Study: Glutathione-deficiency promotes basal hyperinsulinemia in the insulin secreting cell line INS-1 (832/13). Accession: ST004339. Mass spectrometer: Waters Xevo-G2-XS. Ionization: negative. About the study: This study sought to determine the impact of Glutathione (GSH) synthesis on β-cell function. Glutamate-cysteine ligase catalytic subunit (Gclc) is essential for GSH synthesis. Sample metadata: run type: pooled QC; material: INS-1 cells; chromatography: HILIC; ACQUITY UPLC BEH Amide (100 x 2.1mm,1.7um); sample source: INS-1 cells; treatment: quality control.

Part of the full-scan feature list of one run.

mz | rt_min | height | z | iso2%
182.058 | 7.46 | 3.3e4 | 1 | -
307.150 | 7.46 | 2.0e4 | - | -
477.189 | 7.46 | 1.9e4 | 1 | -
186.039 | 7.46 | 8.3e3 | - | -
401.068 | 7.46 | 7.4e3 | 1 | -
204.049 | 7.46 | 6.3e3 | - | -
449.151 | 7.46 | 7.0e4 | 1 | 3
96.968 | 7.46 | 3.3e4 | - | -
237.090 | 7.46 | 2.0e4 | 1 | -
122.983 | 7.46 | 1.5e4 | - | -
628.156 | 7.46 | 1.4e4 | - | -
239.014 | 7.46 | 1.1e4 | - | -
829.234 | 7.46 | 8.4e3 | 1 | -
1012.300 | 7.46 | 8.1e3 | 1 | -
1195.368 | 7.46 | 6.1e3 | - | -
867.885 | 7.46 | 5.7e3 | 2 | -
316.085 | 7.47 | 4.2e4 | 1 | -
315.097 | 7.47 | 3.2e4 | - | -
228.063 | 7.47 | 2.7e4 | 1 | -
274.072 | 7.47 | 7.3e3 | - | -
190.035 | 7.47 | 5.2e3 | - | -
300.123 | 7.47 | 5.2e3 | - | -
133.013 | 7.47 | 7.0e3 | - | -
314.102 | 7.47 | 6.9e3 | - | -
184.984 | 7.48 | 2.5e4 | - | -
301.072 | 7.48 | 6.1e3 | - | -
1005.830 | 7.49 | 1.1e4 | 1 | -
1005.169 | 7.49 | 8.2e3 | 3 | -
285.120 | 7.49 | 8.0e3 | - | -
166.974 | 7.49 | 2.1e4 | - | -
148.964 | 7.49 | 1.8e4 | - | -
205.034 | 7.49 | 6.7e3 | 1 | -
304.114 | 7.49 | 5.3e3 | - | -
226.942 | 7.50 | 9.8e3 | - | -
244.951 | 7.50 | 7.2e3 | - | -
156.936 | 7.50 | 6.1e3 | - | -
210.991 | 7.51 | 6.0e3 | - | -
786.048 | 7.51 | 8.4e3 | 3 | -
154.974 | 7.52 | 2.8e4 | - | -
232.950 | 7.52 | 5.7e3 | - | -
1179.575 | 7.52 | 2.2e4 | 2 | -
132.029 | 7.52 | 2.1e4 | - | -
431.141 | 7.52 | 8.7e3 | 1 | 12
214.940 | 7.52 | 6.8e3 | - | -
453.074 | 7.52 | 5.7e3 | 1 | 16
275.086 | 7.53 | 2.1e4 | - | -
482.100 | 7.53 | 3.3e4 | 1 | 12
429.126 | 7.53 | 1.2e4 | 1 | -
362.119 | 7.53 | 5.3e3 | - | -
380.675 | 7.54 | 2.6e4 | 2 | -
407.129 | 7.54 | 1.2e4 | 1 | -
203.103 | 7.54 | 9.3e3 | - | -
438.019 | 7.54 | 7.5e3 | - | -
642.318 | 7.54 | 6.9e3 | 1 | -
320.655 | 7.54 | 6.8e3 | 2 | -
421.146 | 7.55 | 2.3e4 | 1 | -
601.295 | 7.55 | 6.9e3 | 1 | -
217.082 | 7.55 | 5.4e3 | - | -
199.071 | 7.55 | 5.2e3 | - | -
243.061 | 7.55 | 3.0e4 | - | -
405.116 | 7.55 | 6.7e3 | 1 | -
751.333 | 7.56 | 8.6e3 | 2 | -
302.064 | 7.56 | 5.0e4 | - | -
318.092 | 7.57 | 1.1e4 | - | -
286.068 | 7.57 | 5.1e4 | - | -
247.055 | 7.57 | 1.2e4 | - | -
338.065 | 7.57 | 8.8e3 | 1 | -
173.008 | 7.58 | 5.0e4 | 1 | -
304.078 | 7.58 | 4.7e4 | 1 | -
229.044 | 7.58 | 2.2e4 | 1 | -
247.058 | 7.58 | 1.3e4 | - | -
406.992 | 7.60 | 6.7e3 | - | -
191.270 | 7.60 | 3.1e4 | - | -
294.993 | 7.60 | 2.3e4 | - | -
255.232 | 7.61 | 6.9e3 | 1 | -
129.018 | 7.61 | 1.1e4 | - | -
581.134 | 7.62 | 7.6e3 | 1 | 16
296.984 | 7.62 | 6.1e3 | - | -
665.294 | 7.62 | 6.0e3 | 2 | -
152.985 | 7.63 | 2.2e4 | 1 | -
511.073 | 7.64 | 1.1e4 | 2 | -
586.101 | 7.64 | 9.4e3 | 1 | 15
403.198 | 7.65 | 7.5e4 | 1 | -
403.360 | 7.65 | 2.1e4 | - | -
384.985 | 7.65 | 2.1e4 | - | -
441.032 | 7.65 | 2.0e4 | - | -
158.924 | 7.65 | 5.9e3 | - | -
323.028 | 7.65 | 5.7e3 | 1 | 14
308.976 | 7.65 | 5.2e3 | - | -
218.945 | 7.65 | 1.5e4 | - | -
480.972 | 7.65 | 1.0e4 | 1 | -
890.437 | 7.67 | 7.7e4 | 3 | -
620.053 | 7.67 | 2.5e4 | 1 | 6
667.826 | 7.67 | 8.9e3 | 2 | -
667.575 | 7.67 | 6.6e3 | 2 | -
255.235 | 7.67 | 6.4e3 | 1 | -
518.982 | 7.67 | 1.1e4 | 1 | -
236.904 | 7.68 | 8.7e3 | - | -
1008.484 | 7.69 | 1.2e4 | 2 | -
340.021 | 7.69 | 6.7e3 | 1 | -
913.915 | 7.70 | 1.3e4 | 2 | -
417.015 | 7.70 | 7.4e3 | - | -
629.144 | 7.70 | 5.7e3 | 1 | -
762.364 | 7.70 | 5.3e3 | 1 | -
640.141 | 7.71 | 6.4e4 | 1 | 10
604.071 | 7.71 | 2.9e4 | 1 | -
605.068 | 7.71 | 5.3e3 | - | -
439.095 | 7.71 | 5.3e3 | 1 | -
625.220 | 7.72 | 1.4e4 | 1 | -
563.123 | 7.72 | 1.2e4 | 1 | 12
714.671 | 7.72 | 1.0e4 | 3 | -
1072.514 | 7.73 | 7.2e4 | 2 | -
581.087 | 7.73 | 5.8e4 | 1 | 11
234.914 | 7.73 | 1.7e4 | - | -
738.245 | 7.73 | 1.3e4 | 1 | -
611.205 | 7.73 | 9.0e3 | 1 | -
489.992 | 7.74 | 1.3e4 | - | -
401.014 | 7.74 | 8.8e3 | - | -
494.161 | 7.74 | 8.0e3 | 1 | -
387.047 | 7.75 | 1.6e4 | - | -
512.572 | 7.75 | 1.2e4 | 2 | -
699.241 | 7.75 | 7.9e3 | 1 | 13
294.082 | 7.75 | 3.1e4 | - | -
425.288 | 7.76 | 7.4e4 | 1 | -
1123.038 | 7.76 | 4.8e4 | 2 | -
425.456 | 7.76 | 2.6e4 | 1 | -
447.061 | 7.76 | 1.9e4 | 1 | -
748.352 | 7.76 | 1.2e4 | 3 | -
304.061 | 7.76 | 2.7e4 | - | -
306.076 | 7.76 | 1.4e4 | - | -
272.089 | 7.76 | 1.3e4 | - | -
425.557 | 7.76 | 1.1e4 | - | -
587.129 | 7.76 | 7.6e3 | 1 | 16
338.050 | 7.76 | 6.7e3 | - | -
480.086 | 7.77 | 1.6e4 | 1 | -
994.946 | 7.77 | 8.2e3 | 2 | -
490.166 | 7.77 | 7.2e3 | - | -
610.363 | 7.77 | 4.0e4 | - | -
437.139 | 7.77 | 1.7e4 | 1 | -
708.340 | 7.77 | 9.4e3 | - | -
523.048 | 7.77 | 7.8e3 | - | -
708.089 | 7.77 | 6.4e3 | 2 | -
923.306 | 7.77 | 5.3e3 | - | -
639.553 | 7.78 | 1.7e4 | - | -
639.305 | 7.78 | 1.2e4 | 2 | -
1089.513 | 7.78 | 6.1e3 | 2 | -
1138.542 | 7.78 | 7.9e3 | 2 | -
381.983 | 7.78 | 7.2e3 | - | -
402.010 | 7.79 | 5.5e4 | - | -
606.075 | 7.79 | 2.0e4 | 1 | -
382.944 | 7.79 | 1.3e4 | - | -
325.184 | 7.79 | 1.1e4 | 1 | -
990.157 | 7.79 | 9.0e3 | 3 | -
415.989 | 7.79 | 8.4e3 | - | -
292.945 | 7.79 | 7.7e3 | - | -
621.546 | 7.79 | 7.2e3 | 2 | -
311.168 | 7.79 | 7.2e3 | 1 | -
148.964 | 7.79 | 5.7e3 | - | -
829.065 | 7.79 | 8.1e4 | 3 | -
371.928 | 7.79 | 6.9e4 | 1 | 2
248.957 | 7.79 | 2.1e4 | - | -
176.934 | 7.79 | 2.0e4 | - | -
383.929 | 7.79 | 1.1e4 | - | -
328.923 | 7.79 | 8.2e3 | - | -
341.917 | 7.79 | 6.3e3 | - | -
454.977 | 7.79 | 5.3e3 | - | -
218.945 | 7.80 | 2.0e4 | - | -
264.473 | 7.80 | 8.2e3 | - | -
573.962 | 7.80 | 7.2e3 | - | -
507.485 | 7.80 | 6.2e4 | - | -
547.945 | 7.80 | 4.5e4 | 1 | 13
507.619 | 7.80 | 3.7e4 | - | -
487.977 | 7.80 | 3.6e4 | 1 | -
158.924 | 7.80 | 2.8e4 | - | -
1012.990 | 7.80 | 2.7e4 | 1 | 8
1034.965 | 7.80 | 2.2e4 | 1 | 19
1153.540 | 7.80 | 2.1e4 | 2 | -
352.923 | 7.80 | 1.9e4 | 1 | -
96.960 | 7.80 | 1.5e4 | - | -
370.934 | 7.80 | 1.4e4 | - | -
134.046 | 7.80 | 1.2e4 | 1 | -
625.935 | 7.80 | 1.2e4 | 1 | 17
426.233 | 7.80 | 1.0e4 | - | -
256.903 | 7.80 | 7.6e3 | - | -
392.903 | 7.80 | 7.3e3 | 1 | 19
217.004 | 7.80 | 6.4e3 | - | -
607.921 | 7.80 | 5.7e3 | 1 | -
768.687 | 7.80 | 5.6e3 | 3 | -
312.464 | 7.80 | 5.3e3 | 2 | -
516.971 | 7.81 | 5.8e4 | 1 | -
405.114 | 7.81 | 5.4e4 | 1 | 3
263.475 | 7.81 | 5.0e4 | 2 | -
387.105 | 7.81 | 4.4e4 | 1 | -
201.025 | 7.81 | 3.3e4 | 1 | 14
565.957 | 7.81 | 2.2e4 | 1 | 8
517.473 | 7.81 | 1.6e4 | 2 | -
264.476 | 7.81 | 8.3e3 | - | -
329.099 | 7.81 | 5.7e3 | - | -
270.918 | 7.81 | 5.2e3 | - | -
409.111 | 7.81 | 6.3e4 | 1 | 3
241.013 | 7.81 | 2.2e4 | - | -
391.099 | 7.81 | 2.1e4 | 1 | -
813.654 | 7.81 | 1.5e4 | 2 | -
373.089 | 7.81 | 1.1e4 | 1 | -
320.978 | 7.81 | 6.6e3 | - | -
347.110 | 7.81 | 5.7e3 | - | -
1084.875 | 7.82 | 5.6e4 | 3 | -
788.856 | 7.82 | 8.9e3 | 2 | -
384.984 | 7.82 | 8.8e3 | 1 | -
813.404 | 7.82 | 8.1e3 | 2 | -
421.057 | 7.82 | 7.7e3 | - | -
1056.943 | 7.82 | 5.6e3 | - | -
620.054 | 7.82 | 4.4e4 | 1 | -
579.471 | 7.82 | 4.2e4 | - | -
579.583 | 7.82 | 2.3e4 | - | -
802.196 | 7.82 | 7.8e3 | 2 | -
386.928 | 7.82 | 7.5e3 | - | -
416.965 | 7.82 | 6.3e3 | - | -
236.901 | 7.82 | 5.6e3 | - | -
273.002 | 7.83 | 1.8e4 | - | -
592.102 | 7.84 | 2.0e4 | - | -
387.046 | 7.84 | 1.6e4 | - | -
294.083 | 7.84 | 1.6e4 | - | -
553.090 | 7.84 | 1.0e4 | - | -
495.112 | 7.84 | 8.1e3 | - | -
136.963 | 7.84 | 8.1e3 | - | -
1044.178 | 7.84 | 5.7e3 | 3 | -
349.056 | 7.84 | 5.4e3 | - | -
680.068 | 7.84 | 1.3e4 | 1 | -
679.818 | 7.84 | 9.0e3 | 2 | -
442.018 | 7.85 | 3.2e4 | - | -
702.072 | 7.85 | 1.4e4 | 1 | 20
951.944 | 7.85 | 7.9e3 | 2 | -
883.083 | 7.86 | 6.6e4 | 3 | -
662.309 | 7.86 | 9.5e3 | - | -
240.330 | 7.86 | 1.7e4 | - | -
156.077 | 7.86 | 1.3e4 | - | -
380.028 | 7.86 | 9.9e3 | 1 | -
404.066 | 7.86 | 9.0e3 | - | -
362.016 | 7.86 | 7.7e3 | - | -
662.056 | 7.86 | 7.3e3 | 2 | -
302.371 | 7.87 | 6.7e4 | 1 | -
447.939 | 7.87 | 6.5e4 | 1 | -
128.034 | 7.87 | 6.2e4 | - | -
445.940 | 7.87 | 4.6e4 | - | -
196.059 | 7.87 | 4.2e4 | - | -
444.941 | 7.87 | 4.1e4 | - | -
320.388 | 7.87 | 3.7e4 | - | -
1138.893 | 7.87 | 3.6e4 | 3 | -
441.942 | 7.87 | 3.5e4 | 1 | 61
446.943 | 7.87 | 2.7e4 | - | -
449.944 | 7.87 | 2.2e4 | 1 | -
342.043 | 7.87 | 2.1e4 | 1 | -
216.049 | 7.87 | 1.8e4 | - | -
327.051 | 7.87 | 1.6e4 | - | -
854.168 | 7.87 | 1.4e4 | 2 | -
172.060 | 7.87 | 1.1e4 | - | -
853.922 | 7.87 | 9.1e3 | 2 | -
1073.007 | 7.87 | 1.4e4 | 2 | -
714.998 | 7.87 | 5.2e3 | 3 | -
338.049 | 7.88 | 1.2e4 | - | -
259.024 | 7.88 | 6.3e3 | - | -
1137.034 | 7.88 | 8.7e4 | 2 | -
757.688 | 7.89 | 3.9e4 | 3 | -
568.263 | 7.89 | 6.2e3 | - | -
593.524 | 7.89 | 2.3e4 | - | -
593.272 | 7.89 | 2.1e4 | 2 | -
594.024 | 7.89 | 8.0e3 | - | -
1198.547 | 7.89 | 6.4e3 | 2 | -
1188.402 | 7.89 | 6.3e3 | - | -
582.116 | 7.90 | 4.6e4 | 1 | -
442.049 | 7.90 | 2.8e4 | 2 | -
1076.546 | 7.90 | 7.2e3 | 3 | -
521.984 | 7.90 | 4.5e4 | - | -
885.116 | 7.90 | 1.0e4 | 1 | 16
308.098 | 7.90 | 5.9e3 | 1 | -
294.082 | 7.91 | 2.1e4 | - | -
543.144 | 7.91 | 6.4e3 | - | -
467.091 | 7.91 | 6.2e3 | 1 | -
427.080 | 7.91 | 5.9e3 | - | -
1154.531 | 7.91 | 2.0e4 | 1 | -
610.114 | 7.91 | 9.4e3 | - | -
595.122 | 7.91 | 5.4e3 | - | -
387.046 | 7.92 | 1.7e4 | - | -
1154.034 | 7.92 | 1.5e4 | 2 | -
855.190 | 7.92 | 1.1e4 | 1 | 16
665.251 | 7.92 | 6.3e3 | - | -
494.972 | 7.92 | 5.9e3 | - | -
522.985 | 7.92 | 5.2e3 | - | -
811.704 | 7.92 | 2.8e4 | 3 | -
465.980 | 7.92 | 1.6e4 | - | -
855.184 | 7.92 | 1.2e4 | 1 | 15
340.839 | 7.92 | 8.0e3 | - | -
845.386 | 7.93 | 9.5e4 | 3 | -
313.922 | 7.93 | 7.2e4 | - | -
136.963 | 7.93 | 4.3e4 | - | -
400.956 | 7.93 | 2.5e4 | - | -
634.037 | 7.93 | 1.1e4 | - | -
633.787 | 7.93 | 7.7e3 | 2 | -
418.029 | 7.93 | 6.1e3 | - | -
238.891 | 7.93 | 8.5e4 | - | -
502.989 | 7.93 | 8.0e4 | - | -
256.903 | 7.93 | 6.6e4 | - | -
158.924 | 7.93 | 4.0e4 | - | -
480.978 | 7.93 | 8.1e3 | 1 | -
525.927 | 7.93 | 8.0e3 | - | -
566.957 | 7.93 | 7.5e3 | - | -
328.923 | 7.93 | 7.4e3 | - | -
384.985 | 7.94 | 7.2e4 | 1 | -
524.917 | 7.94 | 5.7e4 | - | -
464.951 | 7.94 | 4.5e4 | - | -
484.382 | 7.94 | 3.9e4 | - | -
484.558 | 7.94 | 3.7e4 | - | -
542.927 | 7.94 | 3.6e4 | 1 | 9
520.999 | 7.94 | 3.2e4 | - | -
564.950 | 7.94 | 1.7e4 | 1 | -
251.961 | 7.94 | 1.1e4 | 2 | -
403.198 | 7.94 | 9.0e3 | - | -
575.980 | 7.94 | 8.8e3 | - | -
353.005 | 7.94 | 8.5e3 | - | -
134.046 | 7.94 | 7.7e3 | - | -
441.030 | 7.94 | 7.1e3 | - | -
493.943 | 7.94 | 5.8e3 | - | -
278.872 | 7.94 | 5.4e3 | - | -
504.955 | 7.94 | 3.1e4 | - | -
629.020 | 7.94 | 5.8e3 | - | -
620.022 | 7.95 | 7.1e4 | 1 | -
372.960 | 7.95 | 3.8e4 | - | -
416.974 | 7.95 | 1.3e4 | - | -
96.961 | 7.95 | 1.0e4 | - | -
1016.464 | 7.95 | 3.4e4 | 2 | -
1137.532 | 7.95 | 1.2e4 | 2 | -
355.933 | 7.95 | 7.8e3 | - | -
742.067 | 7.95 | 6.4e3 | - | -
636.050 | 7.95 | 6.3e3 | - | -
534.567 | 7.96 | 2.6e4 | 2 | -
606.073 | 7.96 | 1.8e4 | - | -
236.901 | 7.96 | 1.0e4 | - | -
520.013 | 7.96 | 9.0e3 | - | -
218.945 | 7.96 | 6.7e3 | - | -
248.973 | 7.96 | 6.6e3 | - | -
772.167 | 7.97 | 1.8e4 | - | -
373.945 | 7.97 | 1.8e4 | - | -
518.984 | 7.97 | 1.6e4 | - | -
715.113 | 7.98 | 4.6e4 | 1 | 12
247.035 | 7.98 | 9.2e3 | - | -
159.055 | 7.98 | 6.6e3 | - | -
611.395 | 7.98 | 9.3e4 | - | -
621.167 | 7.98 | 2.3e4 | 1 | -
633.125 | 7.98 | 2.3e4 | 1 | 24
306.070 | 7.98 | 1.9e4 | - | -
611.714 | 7.98 | 1.3e4 | 1 | -
610.113 | 7.98 | 9.2e3 | - | -
667.062 | 7.98 | 9.0e3 | 1 | 47
778.202 | 7.98 | 6.0e3 | 1 | -
635.141 | 7.98 | 5.8e3 | - | -
1097.492 | 7.99 | 6.3e4 | 2 | -
548.112 | 7.99 | 1.7e4 | 1 | 11
667.070 | 7.99 | 7.9e3 | 1 | 53
272.089 | 7.99 | 6.9e3 | - | -
615.142 | 7.99 | 5.8e3 | - | -
482.099 | 7.99 | 5.2e3 | - | -
749.187 | 7.99 | 2.9e4 | 1 | 16
566.183 | 7.99 | 1.7e4 | 1 | 8
753.174 | 7.99 | 6.2e3 | 1 | 76
587.133 | 8.00 | 3.3e4 | - | -
750.186 | 8.00 | 7.6e3 | 1 | 17
731.325 | 8.00 | 6.7e3 | 3 | -
500.101 | 8.00 | 6.5e3 | - | -
425.080 | 8.00 | 3.9e4 | - | -
552.167 | 8.00 | 1.4e4 | 1 | -
623.204 | 8.00 | 5.7e3 | - | -
294.082 | 8.01 | 6.9e4 | 1 | 3
308.098 | 8.01 | 2.2e4 | 1 | 8
495.956 | 8.01 | 7.8e3 | - | -
584.139 | 8.01 | 7.5e3 | 1 | -
555.065 | 8.01 | 7.2e3 | - | -
132.028 | 8.01 | 7.0e3 | - | -
1050.740 | 8.01 | 5.2e3 | - | -
480.945 | 8.01 | 5.7e4 | - | -
402.010 | 8.01 | 2.1e4 | - | -
538.152 | 8.01 | 1.9e4 | 1 | -
227.099 | 8.01 | 6.5e3 | - | -
145.375 | 8.02 | 1.4e4 | - | -
461.949 | 8.02 | 1.0e4 | - | -
319.062 | 8.02 | 9.2e3 | - | -
217.119 | 8.02 | 8.7e3 | - | -
497.971 | 8.02 | 7.8e3 | - | -
881.856 | 8.02 | 6.4e3 | 2 | -
151.118 | 8.02 | 5.2e3 | - | -
1071.179 | 8.02 | 1.8e4 | 1 | 19
546.071 | 8.02 | 1.2e4 | 2 | -
706.148 | 8.02 | 1.1e4 | 1 | -
669.151 | 8.02 | 7.2e3 | 1 | 23
546.077 | 8.03 | 8.7e3 | 2 | -
345.092 | 8.03 | 6.0e3 | - | -
431.094 | 8.03 | 7.3e4 | 1 | -
449.319 | 8.03 | 4.1e4 | - | -
369.094 | 8.03 | 2.9e4 | 1 | -
449.492 | 8.03 | 9.6e3 | - | -
